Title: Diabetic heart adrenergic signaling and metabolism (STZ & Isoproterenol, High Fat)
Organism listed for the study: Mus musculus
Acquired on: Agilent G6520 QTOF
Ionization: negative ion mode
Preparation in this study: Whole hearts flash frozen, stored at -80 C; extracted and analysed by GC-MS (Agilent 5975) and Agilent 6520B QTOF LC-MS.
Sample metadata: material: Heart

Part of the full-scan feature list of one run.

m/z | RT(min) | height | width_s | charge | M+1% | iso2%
233.926 | 1.79 | 7.9e2 | 14 | - | - | -
198.956 | 1.79 | 7.7e2 | 16 | - | - | -
174.956 | 1.79 | 7.6e2 | 16 | - | - | -
234.925 | 1.79 | 6.8e2 | 9 | - | - | -
359.111 | 1.79 | 5.9e2 | 10 | - | - | -
160.842 | 1.81 | 1.0e3 | 23 | - | - | -
288.911 | 1.81 | 8.7e2 | 7 | - | - | -
196.904 | 1.81 | 6.1e2 | 10 | - | - | -
234.922 | 1.83 | 1.0e3 | 13 | - | - | -
162.839 | 1.83 | 9.6e2 | 25 | - | - | -
504.281 | 1.83 | 7.1e2 | 8 | - | - | -
116.074 | 1.83 | 6.9e2 | 14 | - | - | -
445.214 | 1.84 | 1.2e3 | 12 | - | - | -
673.328 | 1.84 | 1.2e3 | 9 | - | - | -
199.805 | 1.84 | 1.1e3 | 21 | - | - | -
553.255 | 1.84 | 9.0e2 | 10 | - | - | -
805.369 | 1.84 | 6.2e2 | 19 | - | - | -
132.868 | 1.84 | 6.1e2 | 15 | - | - | -
659.306 | 1.86 | 1.2e3 | 13 | - | - | -
475.279 | 1.86 | 1.1e3 | 15 | - | - | -
439.181 | 1.86 | 1.0e3 | 14 | - | - | -
473.260 | 1.86 | 9.9e2 | 11 | - | - | -
643.305 | 1.86 | 9.8e2 | 23 | - | - | -
567.267 | 1.86 | 8.8e2 | 19 | - | - | -
844.608 | 1.86 | 8.3e2 | 8 | - | - | -
717.337 | 1.86 | 8.2e2 | 17 | - | - | -
665.316 | 1.86 | 8.0e2 | 14 | - | - | -
683.331 | 1.86 | 7.9e2 | 25 | - | - | -
403.191 | 1.86 | 7.7e2 | 13 | - | - | -
805.378 | 1.86 | 7.0e2 | 9 | - | - | -
705.319 | 1.86 | 6.9e2 | 13 | - | - | -
703.320 | 1.86 | 6.4e2 | 18 | - | - | -
789.361 | 1.86 | 6.2e2 | 8 | - | - | -
597.280 | 1.88 | 1.2e3 | 17 | - | - | -
619.283 | 1.88 | 1.2e3 | 18 | - | - | -
565.278 | 1.88 | 1.1e3 | 10 | - | - | -
671.321 | 1.88 | 1.1e3 | 13 | - | - | -
622.318 | 1.88 | 9.5e2 | 18 | - | - | -
653.328 | 1.88 | 9.1e2 | 6 | - | - | -
611.294 | 1.88 | 8.8e2 | 9 | - | - | -
727.357 | 1.88 | 8.7e2 | 14 | - | - | -
693.320 | 1.88 | 7.6e2 | 6 | - | - | -
535.264 | 1.88 | 7.6e2 | 9 | - | - | -
681.329 | 1.88 | 7.5e2 | 13 | - | - | -
677.326 | 1.88 | 7.0e2 | 29 | - | - | -
745.348 | 1.88 | 6.4e2 | 19 | - | - | -
701.341 | 1.88 | 6.1e2 | 14 | - | - | -
831.387 | 1.88 | 5.9e2 | 10 | - | - | -
367.242 | 1.89 | 1.2e3 | 11 | - | - | -
389.184 | 1.89 | 1.1e3 | 8 | - | - | -
699.346 | 1.89 | 1.1e3 | 13 | - | - | -
455.185 | 1.89 | 1.1e3 | 6 | - | - | -
481.216 | 1.89 | 1.0e3 | 11 | - | - | -
531.254 | 1.89 | 9.9e2 | 15 | - | - | -
595.290 | 1.89 | 9.2e2 | 10 | - | - | -
765.351 | 1.89 | 8.5e2 | 17 | - | - | -
401.202 | 1.89 | 7.9e2 | 8 | - | - | -
600.532 | 1.89 | 7.9e2 | 12 | - | - | -
421.212 | 1.89 | 7.5e2 | 7 | - | - | -
113.023 | 1.89 | 6.8e2 | 13 | - | - | -
485.224 | 1.91 | 1.2e3 | 17 | - | - | -
521.256 | 1.91 | 1.2e3 | 13 | - | - | -
583.275 | 1.91 | 1.2e3 | 16 | - | - | -
525.245 | 1.91 | 1.1e3 | 9 | - | - | -
641.305 | 1.91 | 1.1e3 | 19 | - | - | -
425.168 | 1.91 | 1.1e3 | 14 | - | - | -
729.352 | 1.91 | 1.0e3 | 24 | - | - | -
571.257 | 1.91 | 1.0e3 | 6 | - | - | -
549.280 | 1.91 | 9.8e2 | 16 | - | - | -
731.338 | 1.91 | 9.6e2 | 16 | - | - | -
573.254 | 1.91 | 9.5e2 | 10 | - | - | -
519.236 | 1.91 | 9.3e2 | 6 | - | - | -
419.197 | 1.91 | 9.3e2 | 8 | - | - | -
685.325 | 1.91 | 9.1e2 | 20 | - | - | -
669.310 | 1.91 | 8.0e2 | 18 | - | - | -
423.186 | 1.91 | 7.6e2 | 18 | - | - | -
419.322 | 1.91 | 7.4e2 | 9 | - | - | -
725.343 | 1.91 | 6.6e2 | 15 | - | - | -
673.477 | 1.91 | 5.7e2 | 20 | - | - | -
501.236 | 1.93 | 1.2e3 | 9 | - | - | -
613.278 | 1.93 | 1.2e3 | 19 | - | - | -
603.278 | 1.93 | 1.2e3 | 16 | - | - | -
491.260 | 1.93 | 1.1e3 | 7 | - | - | -
633.292 | 1.93 | 1.1e3 | 14 | - | - | -
555.255 | 1.93 | 1.1e3 | 12 | - | - | -
553.243 | 1.93 | 1.0e3 | 8 | - | - | -
713.349 | 1.93 | 1.0e3 | 18 | - | - | -
589.299 | 1.93 | 1.0e3 | 10 | - | - | -
461.254 | 1.93 | 9.9e2 | 12 | - | - | -
689.321 | 1.93 | 9.6e2 | 33 | - | - | -
627.290 | 1.93 | 9.5e2 | 11 | - | - | -
603.959 | 1.93 | 9.4e2 | 39 | - | - | -
711.348 | 1.93 | 9.3e2 | 26 | - | - | -
625.308 | 1.93 | 8.4e2 | 16 | - | - | -
507.254 | 1.93 | 8.4e2 | 17 | - | - | -
709.346 | 1.93 | 8.3e2 | 23 | - | - | -
753.368 | 1.93 | 7.1e2 | 8 | - | - | -
707.326 | 1.93 | 6.8e2 | 17 | - | - | -
749.350 | 1.93 | 6.7e2 | 29 | - | - | -
649.307 | 1.93 | 6.6e2 | 14 | - | - | -
